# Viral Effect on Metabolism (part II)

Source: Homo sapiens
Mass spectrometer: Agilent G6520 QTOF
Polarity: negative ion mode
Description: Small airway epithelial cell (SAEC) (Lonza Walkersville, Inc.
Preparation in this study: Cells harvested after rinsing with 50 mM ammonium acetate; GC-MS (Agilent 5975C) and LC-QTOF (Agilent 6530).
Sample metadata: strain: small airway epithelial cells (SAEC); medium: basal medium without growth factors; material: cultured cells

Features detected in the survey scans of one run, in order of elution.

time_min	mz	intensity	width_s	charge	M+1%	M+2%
14.19	174.059	2.3e3	108	-	-	-
14.19	289.116	1.4e3	13	-	-	-
14.19	485.254	1.1e3	15	-	-	-
14.19	501.267	1.0e3	45	-	-	-
14.20	330.982	1.5e3	36	-	-	-
14.20	418.250	1.4e3	18	-	-	-
14.20	511.277	1.3e3	6	-	-	-
14.20	637.343	1.2e3	49	-	-	-
14.22	255.025	1.6e3	44	-	-	-
14.22	513.291	1.2e3	7	-	-	-
14.22	661.363	1.0e3	16	-	-	-
14.24	583.346	1.6e3	82	-	-	-
14.24	174.956	1.5e3	20	-	-	-
14.24	365.235	1.4e3	9	-	-	-
14.25	253.071	1.4e3	8	-	-	-
14.25	254.023	1.1e3	29	-	-	-
14.25	180.953	1.1e3	25	-	-	-
14.27	375.182	1.5e3	16	-	-	-
14.29	591.335	2.1e3	90	-	-	-
14.29	210.915	1.6e3	50	-	-	-
14.30	419.252	1.1e3	13	-	-	-
14.32	271.020	1.9e3	25	-	-	-
14.32	194.939	1.7e3	20	-	-	-
14.32	255.021	1.3e3	9	-	-	-
14.32	497.270	1.2e3	7	-	-	-
14.32	495.271	1.2e3	34	-	-	-
14.32	195.032	1.0e3	16	-	-	-
14.32	130.998	1.0e3	10	-	-	-
14.34	515.292	2.0e3	89	-	-	-
14.34	472.253	1.4e3	6	-	-	-
14.34	276.854	1.1e3	15	-	-	-
14.35	418.254	1.5e3	19	-	-	-
14.35	248.052	1.2e3	23	-	-	-
14.35	409.277	1.1e3	28	-	-	-
14.35	380.977	1.1e3	18	-	-	-
14.37	132.997	1.7e3	135	-	-	-
14.37	450.310	1.4e3	54	-	-	-
14.39	365.229	1.9e3	30	-	-	-
14.39	432.264	1.8e3	187	-	-	-
14.39	205.054	1.8e3	26	-	-	-
14.39	258.040	1.1e3	10	-	-	-
14.40	461.287	2.9e3	58	-	-	-
14.40	511.263	1.2e3	8	-	-	-
14.42	463.283	2.1e3	22	1	40	-
14.42	347.211	1.8e3	87	-	-	-
14.42	490.288	1.3e3	33	-	-	-
14.42	392.238	1.1e3	16	-	-	-
14.44	291.101	1.9e3	87	-	-	-
14.44	471.263	1.6e3	84	-	-	-
14.44	180.991	1.5e3	37	-	-	-
14.44	445.272	1.2e3	8	-	-	-
14.44	533.261	1.1e3	16	-	-	-
14.45	448.269	1.7e3	249	-	-	-
14.45	275.107	1.5e3	20	-	-	-
14.47	262.073	1.4e3	11	-	-	-
14.47	755.457	1.1e3	49	-	-	-
14.49	474.274	1.3e3	17	-	-	-
14.49	404.231	1.3e3	149	-	-	-
14.49	420.250	1.0e3	11	-	-	-
14.50	391.248	1.9e3	178	-	-	-
14.50	220.065	1.9e3	88	-	-	-
14.50	472.253	1.2e3	6	-	-	-
14.50	156.943	1.1e3	8	-	-	-
14.54	345.090	1.6e3	38	-	-	-
14.54	351.094	1.4e3	35	-	-	-
14.54	262.079	1.4e3	8	-	-	-
14.54	253.073	1.2e3	7	-	-	-
14.54	490.294	1.1e3	15	-	-	-
14.55	275.105	1.4e3	16	-	-	-
14.55	339.033	1.2e3	52	-	-	-
14.55	663.351	1.2e3	80	-	-	-
14.57	488.284	1.7e3	8	-	-	-
14.57	517.281	1.6e3	20	-	-	-
14.57	230.990	1.5e3	18	-	-	-
14.57	470.258	1.3e3	9	-	-	-
14.59	489.282	2.7e3	20	-	-	-
14.59	471.259	1.3e3	20	-	-	-
14.59	662.371	1.3e3	86	-	-	-
14.60	531.286	1.1e3	21	-	-	-
14.62	635.358	1.3e3	17	-	-	-
14.64	372.021	2.6e3	20	-	-	-
14.64	347.027	1.1e3	4	-	-	-
14.65	717.060	1.5e3	16	-	-	-
14.65	383.986	1.3e3	22	-	-	-
14.67	403.970	3.0e3	20	1	21	-
14.67	733.034	1.6e3	16	-	-	-
14.67	330.980	1.4e3	17	-	-	-
14.67	199.075	1.4e3	10	-	-	-
14.67	352.036	1.3e3	13	-	-	-
14.69	210.088	3.1e3	13	-	-	-
14.69	179.045	2.0e3	17	-	-	-
14.69	1002.164	1.9e3	11	-	-	-
14.69	146.046	1.7e3	16	-	-	-
14.69	143.107	1.6e3	245	-	-	-
14.69	127.052	1.3e3	13	-	-	-
14.69	430.972	1.2e3	29	-	-	-
14.69	255.077	1.1e3	8	-	-	-
14.69	388.991	1.0e3	8	-	-	-
14.69	690.074	1.0e3	14	-	-	-
14.70	613.158	2.6e3	11	1	29	22
14.70	679.104	2.5e3	15	1	37	-
14.70	238.082	2.2e3	19	-	-	-
14.70	198.088	1.9e3	15	-	-	-
14.70	986.188	1.4e3	10	-	-	-
14.70	696.078	1.2e3	9	-	-	-
14.70	410.051	1.2e3	19	-	-	-
14.70	216.099	1.1e3	12	-	-	-
14.72	145.061	2.7e3	14	-	-	-
14.72	242.079	2.1e3	13	1	26	-
14.72	167.046	2.0e3	18	-	-	-
14.72	184.109	1.9e3	13	-	-	-
14.72	262.082	1.6e3	22	-	-	-
14.72	143.104	1.5e3	8	-	-	-
14.72	964.205	1.4e3	10	1	50	45
14.72	635.351	1.4e3	12	-	-	-
14.72	996.150	1.2e3	11	1	45	-
14.72	691.069	1.1e3	14	-	-	-
14.72	425.953	1.1e3	23	-	-	-
14.74	141.065	2.1e3	14	-	-	-
14.74	197.055	2.0e3	17	-	-	-
14.74	153.067	2.0e3	16	-	-	-
14.74	181.060	2.0e3	16	-	-	-
14.74	310.069	1.5e3	18	-	-	-
14.74	1018.138	1.4e3	10	1	57	-
14.74	304.055	1.3e3	17	-	-	-
14.74	253.071	1.2e3	4	-	-	-
14.74	183.016	1.0e3	14	-	-	-
14.75	155.082	2.2e3	16	-	-	-
14.75	185.059	1.7e3	11	-	-	-
14.75	1003.166	1.0e3	9	-	-	-
14.77	368.011	2.5e3	18	-	-	-
14.77	199.072	1.5e3	8	-	-	-
14.79	180.994	1.1e3	9	-	-	-
14.80	529.285	1.0e3	6	-	-	-
14.84	409.978	1.1e3	23	-	-	-
14.85	352.040	1.1e3	28	-	-	-
14.87	253.216	1.2e3	59	-	-	-
14.87	497.274	1.1e3	12	-	-	-
14.89	325.020	2.1e3	48	-	-	-
14.89	461.288	2.0e3	14	-	-	-
14.89	488.961	1.5e3	19	-	-	-
14.89	388.131	1.3e3	51	-	-	-
14.89	337.233	1.0e3	72	-	-	-
14.90	471.264	1.5e3	47	-	-	-
14.90	380.975	1.5e3	51	-	-	-
14.90	275.103	1.4e3	16	-	-	-
14.90	286.050	1.1e3	15	-	-	-
14.92	489.275	2.5e3	5	-	-	-
14.92	291.103	1.4e3	5	-	-	-
14.92	635.357	1.4e3	32	-	-	-
14.92	460.309	1.3e3	8	-	-	-
14.92	271.081	1.2e3	61	-	-	-
14.94	438.964	1.7e3	25	-	-	-
14.94	637.345	1.2e3	37	-	-	-
14.94	444.244	1.1e3	43	-	-	-
14.94	156.945	1.1e3	9	-	-	-
14.95	514.300	2.8e3	46	-	-	-
14.95	241.217	1.3e3	142	-	-	-
14.95	565.316	1.2e3	42	-	-	-
14.95	195.035	1.2e3	43	-	-	-
14.95	180.989	1.2e3	9	-	-	-
14.95	474.274	1.1e3	18	-	-	-
14.97	255.026	1.6e3	7	-	-	-
14.97	230.992	1.6e3	34	-	-	-
14.97	450.313	1.4e3	10	-	-	-
14.97	385.032	1.1e3	7	-	-	-
14.99	202.058	2.7e3	8	-	-	-
14.99	206.072	1.8e3	11	-	-	-
14.99	312.987	1.1e3	20	-	-	-
15.00	173.033	3.2e3	10	-	-	-
15.00	334.144	1.3e3	39	-	-	-
15.00	490.294	1.1e3	15	-	-	-
15.00	419.252	1.1e3	14	-	-	-
15.00	215.034	1.0e3	21	-	-	-
15.02	461.286	2.3e3	81	-	-	-
15.02	330.985	2.2e3	32	-	-	-
15.02	365.233	1.6e3	14	-	-	-
15.02	470.253	1.5e3	48	-	-	-
15.04	351.095	1.4e3	7	-	-	-
15.04	379.097	1.1e3	7	-	-	-
15.05	487.281	3.1e3	46	-	-	-
15.05	489.279	2.7e3	54	-	-	-
15.05	418.252	1.4e3	51	-	-	-
15.05	375.182	1.1e3	39	-	-	-
15.07	435.285	2.8e3	113	1	31	-
15.07	271.018	1.7e3	13	-	-	-
15.07	513.288	1.3e3	27	-	-	-
15.07	516.290	1.2e3	30	-	-	-
15.07	277.056	1.0e3	32	-	-	-
15.09	196.995	2.0e3	49	-	-	-
15.09	194.940	2.0e3	42	-	-	-
15.09	263.038	1.9e3	29	-	-	-
15.09	271.023	1.7e3	42	-	-	-
15.09	472.253	1.3e3	46	-	-	-
15.09	339.030	1.3e3	39	-	-	-
15.09	460.302	1.3e3	23	-	-	-
15.09	379.093	1.2e3	26	-	-	-
15.09	194.981	1.1e3	12	-	-	-
15.09	176.983	1.0e3	6	-	-	-
15.10	174.059	2.3e3	15	-	-	-
